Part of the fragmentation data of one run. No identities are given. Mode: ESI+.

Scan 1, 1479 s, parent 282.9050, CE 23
strong (>30%): 202.0782
medium (5-30%): 228.9682 85.0815 192.9726 172.1449 104.0692 236.1228

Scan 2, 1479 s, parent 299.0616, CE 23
strong (>30%): 202.0784
medium (5-30%): 262.0757 228.9697 134.8614 225.1272 106.0203 83.0910 118.9112 221.1177

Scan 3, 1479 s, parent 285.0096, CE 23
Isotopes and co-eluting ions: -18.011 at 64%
strong (>30%): 202.0778 228.9690
medium (5-30%): 53.9128 50.9698

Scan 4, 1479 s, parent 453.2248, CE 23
strong (>30%): 202.0779 453.2240
medium (5-30%): 228.9664 385.3326 329.7538 145.9054 136.8959 441.8784 224.7892

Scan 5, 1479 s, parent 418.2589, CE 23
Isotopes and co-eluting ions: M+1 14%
strong (>30%): 202.0779
medium (5-30%): 228.9696 88.9782 398.1140 197.9896 299.7942 373.8146

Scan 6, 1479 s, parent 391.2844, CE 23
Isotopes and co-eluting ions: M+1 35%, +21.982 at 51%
strong (>30%): 202.0784 228.9671
medium (5-30%): 265.8094 151.0396 260.7117

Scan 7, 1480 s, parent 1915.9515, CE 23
strong (>30%): 202.0782
medium (5-30%): 937.0983 1823.7926 1356.7679 228.9626 413.6387 361.4092 1800.9663 654.6317 300.3753 264.1989 414.6286 282.7104 156.5746 163.8436

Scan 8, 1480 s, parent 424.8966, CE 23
strong (>30%): 202.0779
medium (5-30%): 203.0818 228.9706 231.9573 67.0484 129.8828

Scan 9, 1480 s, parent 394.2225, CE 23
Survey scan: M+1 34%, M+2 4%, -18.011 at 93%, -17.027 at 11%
strong (>30%): 202.0657 228.9642 91.0091 202.1546 114.9444 88.0923 205.9449

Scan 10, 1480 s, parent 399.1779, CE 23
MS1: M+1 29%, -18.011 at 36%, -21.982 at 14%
strong (>30%): 399.1777
weak (<5%): 165.9335 313.0971 74.9462 283.9277 192.0200

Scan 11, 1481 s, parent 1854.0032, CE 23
strong (>30%): 1332.4615 228.9654 1204.3931 854.2757 340.1971 1115.5513 285.9539

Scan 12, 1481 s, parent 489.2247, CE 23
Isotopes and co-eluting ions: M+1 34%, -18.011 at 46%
strong (>30%): 489.2250
medium (5-30%): 228.9672 203.9929 264.0880 180.8791
weak (<5%): 165.0731

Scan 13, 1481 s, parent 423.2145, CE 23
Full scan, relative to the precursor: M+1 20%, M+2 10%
strong (>30%): 423.2138
medium (5-30%): 228.9677 252.8241 55.0645 248.0316 221.9012

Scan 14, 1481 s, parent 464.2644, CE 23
strong (>30%): 66.1839 325.4695 460.1984 96.3273 77.3451 51.9182 77.3700 169.6743 61.6648

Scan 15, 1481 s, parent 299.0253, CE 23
strong (>30%): 212.9145 133.0110 77.0331 80.1141

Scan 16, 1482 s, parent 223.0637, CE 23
strong (>30%): 223.0632
medium (5-30%): 83.8817 87.9621 55.9262 144.1253

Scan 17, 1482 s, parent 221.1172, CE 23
strong (>30%): 221.1171
medium (5-30%): 90.9768 202.0658
weak (<5%): 65.6372 131.6069 163.6764 53.1985 73.6101 56.3090

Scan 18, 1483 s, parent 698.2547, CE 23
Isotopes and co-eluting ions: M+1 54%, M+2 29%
strong (>30%): 228.9651 245.9780 647.7862 295.1037 511.9332 239.0929

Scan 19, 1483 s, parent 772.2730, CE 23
strong (>30%): 177.5080 166.1666 136.6251 137.9196 301.3932 110.3140 260.5019 235.6243

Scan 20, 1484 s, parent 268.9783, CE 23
strong (>30%): 191.7728 64.0260 99.8728 82.9143 263.3231 163.0344

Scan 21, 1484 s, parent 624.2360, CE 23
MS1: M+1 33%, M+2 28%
strong (>30%): 228.9627 67.0913 169.1025 292.8129 100.8993

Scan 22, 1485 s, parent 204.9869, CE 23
strong (>30%): 204.9870
medium (5-30%): 88.9783 67.0876 152.0377 79.8942

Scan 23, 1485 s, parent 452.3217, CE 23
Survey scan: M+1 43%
strong (>30%): 330.4922 120.0763 54.0969 99.2478 50.8435 118.8278 74.5209 50.1330

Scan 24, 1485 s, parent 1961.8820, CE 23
strong (>30%): 228.9674 420.1959 1232.3704 859.1654 917.8466 350.7623 230.3090 529.0450 413.5300

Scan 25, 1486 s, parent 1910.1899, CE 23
strong (>30%): 276.5719 228.9620 1136.1172 235.6591

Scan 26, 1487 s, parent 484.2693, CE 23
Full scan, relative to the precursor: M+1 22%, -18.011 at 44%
strong (>30%): 484.2737 202.0657 228.9599 69.0235 458.2822 88.8696 346.9321 56.0577

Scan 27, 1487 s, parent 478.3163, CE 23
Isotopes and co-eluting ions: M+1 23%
strong (>30%): 228.9656 105.0448 60.0266 408.2201 140.1672 380.2032 169.8627 72.9973

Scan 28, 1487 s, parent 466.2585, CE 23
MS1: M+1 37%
strong (>30%): 228.9646 134.1904 236.2774 80.3114 126.4603 68.7372 69.6920 61.1661 172.2402 69.3617 59.8786 57.4078

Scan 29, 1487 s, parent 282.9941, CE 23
strong (>30%): 202.0656 85.9655 241.9656 172.0217

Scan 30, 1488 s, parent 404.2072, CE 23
strong (>30%): 228.9693 117.8574 185.8191 88.9781 133.1267 269.9757 77.9743 205.2567 117.8371 325.7419 235.2662 212.8252 287.0783

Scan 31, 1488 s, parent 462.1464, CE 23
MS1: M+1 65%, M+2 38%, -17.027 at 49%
strong (>30%): 379.0211 441.4453 70.6746 286.3729 54.0004 76.1472 51.0844 146.2076 50.6856

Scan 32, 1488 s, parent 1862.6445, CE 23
strong (>30%): 228.9619 306.7781 205.5077 404.7965 157.0246 562.7389 956.9115 236.5534 432.1338 219.8300 793.7571 204.3152

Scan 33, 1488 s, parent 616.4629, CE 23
strong (>30%): 88.9785 74.6718 127.4477 112.4394 131.6800 83.3622 231.2327 120.4200 84.9689

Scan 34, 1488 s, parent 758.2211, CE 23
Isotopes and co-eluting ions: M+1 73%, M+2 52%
strong (>30%): 299.0615 429.0885 503.1074 355.0703 415.0364 359.0280 281.0511
medium (5-30%): 239.0952 221.0851 341.0183 167.0557 149.0450 228.9704 225.0423 758.2217 416.3224 88.9781 731.9649 80.9478 733.3362 168.8841 639.1058 257.1495 238.0262 277.1107 127.0093 599.0458

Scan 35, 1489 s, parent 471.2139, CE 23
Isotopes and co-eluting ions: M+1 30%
strong (>30%): 228.9658 471.2147
medium (5-30%): 210.2750 70.6704 84.3322 393.5466 195.5960 105.4104 53.8852 103.5271 65.5874 62.4247 55.0603 83.6334 179.5353

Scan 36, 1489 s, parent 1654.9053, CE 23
strong (>30%): 228.9666 1527.6282 179.7582 1266.5472 463.3345 977.2562 286.5035

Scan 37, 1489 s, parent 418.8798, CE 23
strong (>30%): 219.1300 304.7754 285.8262 327.6587 127.9244 81.1017 120.0741

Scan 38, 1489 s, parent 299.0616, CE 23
strong (>30%): 202.0891 225.1270 299.0620 118.0154 188.1155 292.2725

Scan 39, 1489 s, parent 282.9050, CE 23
strong (>30%): 106.1296 159.9448 231.1489 130.8867 198.9526

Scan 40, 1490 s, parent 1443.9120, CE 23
strong (>30%): 1262.6664 976.5301 356.3557 346.3771 228.9591 821.9816

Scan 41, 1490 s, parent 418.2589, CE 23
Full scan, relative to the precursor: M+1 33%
strong (>30%): 228.9617 227.8108 88.9784 123.9451 107.0826 121.0869 68.0860 174.8367

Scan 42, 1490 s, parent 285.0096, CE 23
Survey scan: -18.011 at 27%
strong (>30%): 228.9647 285.0098 233.1404 222.2372

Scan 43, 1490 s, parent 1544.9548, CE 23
strong (>30%): 228.9658 1051.2438 1177.9366 821.5746 253.7818

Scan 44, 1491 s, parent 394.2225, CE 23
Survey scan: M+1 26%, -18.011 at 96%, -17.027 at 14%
strong (>30%): 228.9668 339.2644 65.0860 117.0515 142.9945 119.0535 135.0478 84.8714 145.9988

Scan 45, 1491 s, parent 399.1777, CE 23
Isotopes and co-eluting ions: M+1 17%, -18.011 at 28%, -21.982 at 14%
strong (>30%): 399.1777
weak (<5%): 228.9646 202.0657 310.2306 264.9792 100.9247

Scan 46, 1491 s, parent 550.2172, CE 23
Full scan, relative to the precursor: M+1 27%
strong (>30%): 305.9641 273.9695 333.3329 59.3191 62.5848 99.2827 67.6212

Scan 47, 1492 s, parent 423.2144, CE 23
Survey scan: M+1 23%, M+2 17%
strong (>30%): 423.2135
medium (5-30%): 88.9271 128.3185 158.4658 186.3989 103.6676 126.2881 72.1469 67.0135

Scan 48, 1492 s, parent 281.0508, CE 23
strong (>30%): 281.0516 228.9600 143.1379 148.8239
medium (5-30%): 61.0732 223.0471 179.0315

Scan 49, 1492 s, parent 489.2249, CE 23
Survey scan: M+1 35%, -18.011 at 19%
strong (>30%): 489.2245
medium (5-30%): 400.9812 228.9663 250.2247 143.1168 114.1554 354.2311 105.8919 271.1198 53.0234 133.0481 79.9359
weak (<5%): 57.0292 53.9430

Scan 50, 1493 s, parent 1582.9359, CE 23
strong (>30%): 228.9655
medium (5-30%): 173.4716 1193.9178 254.0760 844.0112 183.2962 852.0104 150.1675 335.2184 336.3844 716.8418 345.9299 290.8949 187.7905

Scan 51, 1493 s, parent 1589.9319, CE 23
strong (>30%): 653.1946 559.4420 384.4881 935.6110 1175.5287 228.9617 169.3244 257.2038

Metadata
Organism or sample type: Homo sapiens
Acquired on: Thermo Orbitrap Exploris 240
Preparation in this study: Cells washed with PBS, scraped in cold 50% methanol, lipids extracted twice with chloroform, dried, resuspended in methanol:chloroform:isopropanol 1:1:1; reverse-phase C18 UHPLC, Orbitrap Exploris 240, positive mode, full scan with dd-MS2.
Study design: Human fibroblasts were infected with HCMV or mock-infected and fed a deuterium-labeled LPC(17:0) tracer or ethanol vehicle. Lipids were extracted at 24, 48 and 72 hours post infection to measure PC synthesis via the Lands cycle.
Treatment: HCMV infection (TB40/E-GFP)
Strain: HFF-hTERT fibroblasts
Material: cultured fibroblast cells
Time: 24 hours post infection
Data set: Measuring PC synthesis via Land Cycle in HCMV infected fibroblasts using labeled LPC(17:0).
